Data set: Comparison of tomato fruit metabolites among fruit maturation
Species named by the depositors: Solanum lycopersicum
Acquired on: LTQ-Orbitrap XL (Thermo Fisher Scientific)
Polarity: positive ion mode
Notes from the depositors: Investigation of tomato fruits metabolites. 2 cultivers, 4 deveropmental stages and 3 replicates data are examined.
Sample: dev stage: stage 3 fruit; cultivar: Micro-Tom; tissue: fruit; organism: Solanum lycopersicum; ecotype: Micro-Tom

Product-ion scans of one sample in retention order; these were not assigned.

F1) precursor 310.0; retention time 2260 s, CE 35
291.9	100.00%
292.8	52.18%
264.9	14.32%
177.9	12.69%
297.7	9.65%
251.8	7.25%

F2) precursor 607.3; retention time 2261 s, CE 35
606.9	100.00%

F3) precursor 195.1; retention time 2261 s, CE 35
194.6	100.00%

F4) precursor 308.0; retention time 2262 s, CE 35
289.8	100.00%
270.3	28.44%
262.8	19.30%
144.8	15.77%
184.8	14.69%
272.8	14.54%
280.0	6.75%

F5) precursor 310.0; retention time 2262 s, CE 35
291.8	100.00%
293.0	13.92%
279.1	10.67%
282.0	5.96%

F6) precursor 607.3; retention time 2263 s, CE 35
606.9	100.00%

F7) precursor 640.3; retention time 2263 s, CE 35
246.6	100.00%
640.0	16.50%
612.9	6.62%
393.6	6.34%
621.9	3.45%

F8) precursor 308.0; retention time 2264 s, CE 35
290.0	100.00%
266.7	27.22%
272.3	22.92%
287.7	15.58%
290.8	13.47%
282.1	11.96%
247.9	6.23%

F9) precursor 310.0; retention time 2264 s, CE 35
291.7	100.00%
290.9	38.03%
282.9	22.71%
236.0	18.80%
202.3	7.16%
212.9	6.18%

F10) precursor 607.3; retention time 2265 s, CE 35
606.9	100.00%

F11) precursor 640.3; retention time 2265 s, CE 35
246.6	100.00%
640.3	23.77%
612.8	6.98%
393.6	6.12%

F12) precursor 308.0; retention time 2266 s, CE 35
290.7	100.00%
289.8	41.24%
286.1	10.71%
153.8	8.55%
195.0	7.57%
280.0	6.48%

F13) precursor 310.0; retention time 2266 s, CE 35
273.7	100.00%
269.1	62.56%
156.8	34.23%
245.8	30.25%
174.2	26.67%
252.1	25.94%
281.3	25.94%
282.8	18.20%
275.1	15.61%
165.1	7.86%

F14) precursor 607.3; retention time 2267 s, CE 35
606.9	100.00%

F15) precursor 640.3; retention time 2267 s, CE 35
246.7	100.00%
393.6	8.50%
612.8	5.48%

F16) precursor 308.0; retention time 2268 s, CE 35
291.0	100.00%
287.3	76.89%
298.3	51.47%
248.9	33.39%
249.8	24.25%
240.9	23.13%
181.8	13.24%
272.8	13.22%

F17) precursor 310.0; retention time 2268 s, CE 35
292.9	100.00%
273.8	78.29%
300.3	38.52%
197.9	38.20%
183.8	16.00%
293.8	13.79%
289.2	5.82%

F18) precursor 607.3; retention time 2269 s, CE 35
606.8	100.00%

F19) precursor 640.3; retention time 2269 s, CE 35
246.6	100.00%
640.1	18.33%
393.6	6.70%
612.8	6.18%
263.6	3.75%
604.3	3.12%

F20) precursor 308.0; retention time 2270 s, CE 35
289.8	100.00%
199.8	37.66%
287.1	31.33%
262.0	28.38%
270.8	24.02%
269.0	13.09%
272.7	8.58%
281.0	8.08%
265.7	5.55%
281.8	5.06%

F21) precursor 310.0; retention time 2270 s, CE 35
282.8	100.00%
251.9	35.27%
249.9	32.63%

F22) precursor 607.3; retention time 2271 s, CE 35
606.9	100.00%

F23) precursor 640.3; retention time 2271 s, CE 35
246.6	100.00%
612.9	8.67%
393.7	6.74%
604.6	3.18%

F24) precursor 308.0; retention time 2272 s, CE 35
278.0	100.00%
229.7	65.39%
144.9	58.15%
265.7	49.24%
292.8	40.24%
288.7	26.38%
230.9	22.26%
271.2	17.64%

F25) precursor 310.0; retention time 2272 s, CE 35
291.8	100.00%
292.7	44.46%
290.8	38.87%
281.9	28.26%
249.8	18.04%

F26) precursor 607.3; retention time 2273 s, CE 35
606.9	100.00%

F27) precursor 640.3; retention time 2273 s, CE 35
246.6	100.00%
612.8	9.95%
622.7	5.26%
393.5	4.43%

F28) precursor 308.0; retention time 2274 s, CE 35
289.7	100.00%
305.3	17.18%
249.7	15.96%
280.8	13.43%
249.0	11.81%
291.0	7.02%
212.9	6.13%
279.8	5.25%
266.8	4.96%

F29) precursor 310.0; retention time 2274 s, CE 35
281.9	100.00%

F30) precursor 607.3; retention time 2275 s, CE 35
606.8	100.00%

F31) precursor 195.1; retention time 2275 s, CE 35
194.6	100.00%

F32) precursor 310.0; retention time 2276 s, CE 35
291.8	100.00%
289.3	46.93%
267.7	37.25%
263.8	28.61%
292.8	20.45%
213.9	12.12%
281.8	11.48%
226.9	6.62%
235.8	4.42%

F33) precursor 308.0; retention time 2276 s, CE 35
290.7	100.00%
259.7	12.27%
291.8	9.69%
271.3	5.48%
244.8	5.27%

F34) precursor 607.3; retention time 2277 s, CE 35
606.9	100.00%

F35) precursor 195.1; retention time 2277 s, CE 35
194.6	100.00%

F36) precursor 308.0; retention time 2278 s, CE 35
289.8	100.00%
273.1	26.51%
290.9	24.86%
177.0	20.85%
266.9	12.23%
287.8	8.66%
243.8	6.51%

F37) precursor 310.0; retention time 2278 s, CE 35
291.7	100.00%
281.8	75.48%
292.8	58.38%
264.9	28.40%
167.0	4.62%

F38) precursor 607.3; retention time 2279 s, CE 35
606.9	100.00%

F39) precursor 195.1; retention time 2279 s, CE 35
194.7	100.00%

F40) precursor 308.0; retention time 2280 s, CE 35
248.8	100.00%
180.9	72.55%
233.9	60.92%
261.7	37.60%
244.8	18.27%

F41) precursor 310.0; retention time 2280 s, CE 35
291.8	100.00%
292.7	62.02%
263.7	30.61%
268.7	27.13%
208.0	18.35%
170.8	7.09%
239.8	6.31%

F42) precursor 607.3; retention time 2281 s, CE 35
606.9	100.00%

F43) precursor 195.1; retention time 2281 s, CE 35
194.6	100.00%
195.6	9.28%

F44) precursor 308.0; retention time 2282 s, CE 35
290.9	100.00%
279.8	26.72%
242.8	13.44%
272.0	9.93%
272.8	7.53%
111.9	7.53%

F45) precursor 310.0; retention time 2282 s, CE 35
268.8	100.00%
292.9	81.78%
292.2	64.89%
282.9	41.50%
289.7	18.46%
283.8	14.09%
250.8	12.08%

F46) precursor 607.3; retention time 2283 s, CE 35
606.9	100.00%

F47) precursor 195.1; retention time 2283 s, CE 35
194.6	100.00%

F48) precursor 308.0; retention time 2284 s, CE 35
289.8	100.00%
290.7	67.59%
272.7	24.79%
287.7	23.60%
299.2	21.10%
279.8	20.39%
189.8	5.45%

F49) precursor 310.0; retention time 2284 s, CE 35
291.7	100.00%
281.7	38.69%
263.7	29.21%
292.7	10.63%

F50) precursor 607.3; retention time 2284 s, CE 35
606.9	100.00%

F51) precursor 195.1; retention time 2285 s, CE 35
194.6	100.00%

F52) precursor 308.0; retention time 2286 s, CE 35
290.8	100.00%
267.0	35.90%
289.8	21.86%
265.8	14.35%
282.1	4.78%

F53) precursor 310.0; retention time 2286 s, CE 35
291.7	100.00%
292.8	74.63%
273.8	25.83%
294.9	17.80%
268.9	4.00%

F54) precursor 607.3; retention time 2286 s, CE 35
606.9	100.00%

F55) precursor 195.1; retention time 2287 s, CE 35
194.6	100.00%

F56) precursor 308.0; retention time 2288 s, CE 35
290.8	100.00%
289.7	74.11%
280.7	26.42%
279.8	16.94%
247.9	13.70%

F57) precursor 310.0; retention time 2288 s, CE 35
292.8	100.00%
291.9	87.55%
281.8	37.69%
288.7	12.37%
263.7	11.63%
247.8	10.25%
252.9	7.70%
268.8	5.06%

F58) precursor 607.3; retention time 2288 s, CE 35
606.9	100.00%

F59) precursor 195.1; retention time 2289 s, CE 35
194.6	100.00%

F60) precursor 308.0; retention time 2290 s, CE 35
289.7	100.00%
290.8	58.56%
287.9	15.03%
278.8	14.15%
214.9	10.19%
284.9	8.93%
279.8	4.48%
226.8	3.11%
